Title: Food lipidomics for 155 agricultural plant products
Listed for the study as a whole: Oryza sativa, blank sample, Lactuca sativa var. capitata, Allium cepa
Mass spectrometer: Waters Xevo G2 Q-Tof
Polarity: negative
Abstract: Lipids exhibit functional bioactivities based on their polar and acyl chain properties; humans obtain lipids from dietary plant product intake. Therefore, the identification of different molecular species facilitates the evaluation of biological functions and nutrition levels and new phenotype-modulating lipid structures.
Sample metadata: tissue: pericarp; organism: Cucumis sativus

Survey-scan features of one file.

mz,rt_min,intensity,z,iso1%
122.0380,13.85,2.8e2,-,-
261.9014,13.85,4.4e2,-,-
143.8703,13.85,2.0e2,-,-
130.0427,13.85,1.9e2,-,-
255.8224,13.86,2.9e2,-,-
109.0425,13.86,6.6e2,-,-
243.9045,13.86,2.8e2,-,-
214.8814,13.86,2.0e2,-,-
255.8255,13.87,2.4e2,-,-
178.9818,13.87,2.1e2,-,-
143.8641,13.87,1.9e2,-,-
221.8425,13.88,3.7e2,-,-
320.7183,13.88,4.0e2,-,-
256.9535,13.89,2.5e2,-,-
257.8209,13.89,2.4e2,-,-
219.8528,13.90,4.0e2,-,-
671.4683,13.90,2.4e2,-,-
195.8133,13.90,6.4e2,-,-
107.0284,13.90,2.6e2,-,-
168.8891,13.90,4.4e2,-,-
136.8631,13.90,2.5e2,-,-
144.8824,13.90,2.2e2,-,-
162.8385,13.91,2.6e2,-,-
142.8868,13.91,1.9e2,-,-
214.8851,13.91,2.5e2,-,-
132.8712,13.92,3.1e2,-,-
243.8992,13.93,3.9e2,-,-
672.4745,13.93,3.4e2,-,-
160.8463,13.94,4.7e2,-,-
123.0568,13.94,3.0e2,-,-
255.8275,13.94,2.5e2,-,-
199.8094,13.95,3.5e2,-,-
322.7207,13.95,3.3e2,-,-
168.8848,13.95,3.0e2,-,-
669.4559,13.95,2.4e2,-,-
187.8645,13.97,3.5e2,-,-
189.8598,13.97,2.6e2,-,-
121.0397,13.97,3.8e2,-,-
210.9521,13.97,6.1e2,-,-
180.9237,13.97,4.0e2,-,-
232.7672,13.97,2.1e2,-,-
693.4566,13.98,2.7e2,-,-
322.7167,13.98,5.4e2,-,-
318.7291,13.98,2.2e2,-,-
180.8443,14.00,6.7e2,-,-
221.8442,14.00,4.0e2,-,-
243.9036,14.01,2.3e2,-,-
168.8896,14.02,2.7e2,-,-
178.9787,14.02,2.0e2,-,-
142.8842,14.03,4.4e2,-,-
106.0397,14.03,2.3e2,-,-
219.8481,14.03,6.1e2,-,-
199.8063,14.04,4.0e2,-,-
119.0253,14.04,2.1e2,-,-
141.8681,14.04,3.7e2,-,-
187.8638,14.05,4.7e2,-,-
189.8582,14.05,3.5e2,-,-
180.8423,14.05,5.8e2,-,-
102.9477,14.06,2.1e2,-,-
137.0098,14.07,2.7e2,-,-
693.4401,14.07,2.3e2,-,-
141.8701,14.07,2.9e2,-,-
182.9227,14.07,2.4e2,-,-
295.0432,14.08,2.1e2,-,-
257.8201,14.09,4.2e2,-,-
160.8455,14.09,3.1e2,-,-
214.8821,14.09,3.0e2,-,-
206.9731,14.09,2.7e2,-,-
148.0515,14.09,2.0e2,-,-
219.8478,14.09,6.9e2,-,-
143.8675,14.09,2.5e2,-,-
178.9806,14.09,2.5e2,-,-
121.0428,14.10,2.0e2,-,-
100.9330,14.11,2.5e2,-,-
263.8880,14.11,2.0e2,-,-
255.8248,14.11,2.6e2,-,-
214.8862,14.12,1.9e2,-,-
182.9188,14.13,3.5e2,-,-
180.9236,14.13,3.1e2,-,-
123.0552,14.13,2.5e2,-,-
693.4508,14.13,2.4e2,-,-
123.0179,14.13,2.3e2,-,-
182.9237,14.14,3.3e2,-,-
142.8804,14.14,2.4e2,-,-
125.8710,14.14,2.0e2,-,-
219.8427,14.14,5.4e2,-,-
160.8378,14.14,5.0e2,-,-
146.9685,14.14,2.3e2,-,-
195.8121,14.15,7.0e2,-,-
132.8686,14.15,4.7e2,-,-
168.8855,14.15,2.7e2,-,-
261.8939,14.15,2.7e2,-,-
164.8332,14.15,2.0e2,-,-
162.8440,14.15,3.0e2,-,-
671.4645,14.15,1.9e2,-,-
206.9731,14.16,2.8e2,-,-
137.0129,14.16,2.1e2,-,-
210.9511,14.17,5.2e2,-,-
180.8446,14.17,6.0e2,-,-
134.0363,14.17,2.1e2,-,-
255.8278,14.18,5.2e2,-,-
189.8604,14.18,3.2e2,-,-
164.8391,14.18,2.4e2,-,-
136.0500,14.19,2.5e2,-,-
107.0260,14.19,2.2e2,-,-
219.8475,14.19,6.9e2,-,-
144.8837,14.19,2.0e2,-,-
134.9919,14.20,1.9e2,-,-
142.8839,14.20,2.6e2,-,-
320.7199,14.21,3.9e2,-,-
322.7173,14.21,3.0e2,-,-
168.8913,14.21,2.6e2,-,-
144.8799,14.21,3.0e2,-,-
158.9761,14.21,3.0e2,-,-
106.0404,14.21,1.9e2,-,-
136.0501,14.22,2.0e2,-,-
160.8454,14.22,3.1e2,-,-
189.8573,14.23,3.3e2,-,-
669.4596,14.23,2.0e2,1,42
214.8823,14.23,3.3e2,-,-
132.8644,14.23,2.5e2,-,-
257.8216,14.24,3.6e2,-,-
210.9556,14.25,5.1e2,-,-
121.0409,14.25,1.9e2,-,-
178.9797,14.26,3.9e2,-,-
134.0346,14.26,2.5e2,-,-
164.8372,14.26,2.2e2,-,-
162.8389,14.26,3.7e2,-,-
123.0590,14.26,2.9e2,-,-
100.9345,14.26,2.4e2,-,-
180.9235,14.27,2.7e2,-,-
305.9357,14.27,2.1e2,-,-
255.8239,14.27,6.0e2,-,-
134.8624,14.27,4.1e2,-,-
669.4498,14.27,2.7e2,-,-
199.8055,14.28,4.6e2,-,-
125.8730,14.28,3.3e2,-,-
135.0566,14.28,2.4e2,-,-
191.8625,14.29,3.4e2,-,-
168.8845,14.29,2.3e2,-,-
257.8201,14.29,4.1e2,-,-
255.8275,14.29,2.1e2,-,-
141.8694,14.29,2.1e2,-,-
148.0572,14.30,2.1e2,-,-
221.8433,14.31,5.8e2,-,-
134.8679,14.31,4.0e2,-,-
134.0374,14.31,2.6e2,-,-
106.0404,14.31,2.0e2,-,-
219.8505,14.31,4.2e2,-,-
182.9253,14.31,2.3e2,-,-
125.8761,14.32,2.1e2,-,-
669.4579,14.32,2.1e2,-,-
187.8622,14.32,4.1e2,-,-
671.4639,14.33,2.1e2,-,-
322.7162,14.33,5.0e2,-,-
180.9219,14.33,3.7e2,-,-
206.9753,14.33,2.9e2,-,-
320.7121,14.33,2.6e2,-,-
195.8098,14.34,5.9e2,-,-
189.8598,14.34,3.4e2,-,-
141.8691,14.34,3.3e2,-,-
106.0387,14.36,2.3e2,-,-
189.8563,14.36,4.9e2,-,-
134.0310,14.36,4.4e2,-,-
162.8376,14.36,2.8e2,-,-
125.8734,14.36,2.3e2,-,-
187.8643,14.37,3.0e2,-,-
123.0573,14.37,2.6e2,-,-
693.4605,14.37,1.9e2,-,-
168.8901,14.38,4.3e2,-,-
137.0094,14.38,3.4e2,-,-
199.8048,14.38,3.0e2,-,-
210.9516,14.39,4.6e2,-,-
162.8417,14.39,3.5e2,-,-
132.8686,14.39,2.9e2,-,-
214.8868,14.39,2.0e2,-,-
180.9244,14.39,3.3e2,-,-
148.0545,14.39,2.5e2,-,-
142.8830,14.39,2.1e2,-,-
257.8214,14.40,2.3e2,-,-
160.8426,14.40,4.1e2,-,-
134.8646,14.40,2.8e2,-,-
255.8266,14.40,2.6e2,-,-
134.0306,14.41,2.6e2,-,-
134.8690,14.41,2.2e2,-,-
106.0415,14.42,2.1e2,-,-
199.8052,14.43,6.5e2,-,-
219.8485,14.44,7.5e2,-,-
168.8875,14.44,2.1e2,-,-
136.0501,14.44,1.9e2,-,-
134.8606,14.45,6.8e2,-,-
206.9710,14.45,2.6e2,-,-
158.9752,14.45,2.2e2,-,-
341.0511,14.45,2.0e2,-,-
125.8734,14.46,2.5e2,-,-
127.8716,14.47,1.9e2,-,-
136.8633,14.47,3.8e2,-,-
134.8682,14.47,2.9e2,-,-
132.8694,14.48,2.3e2,-,-
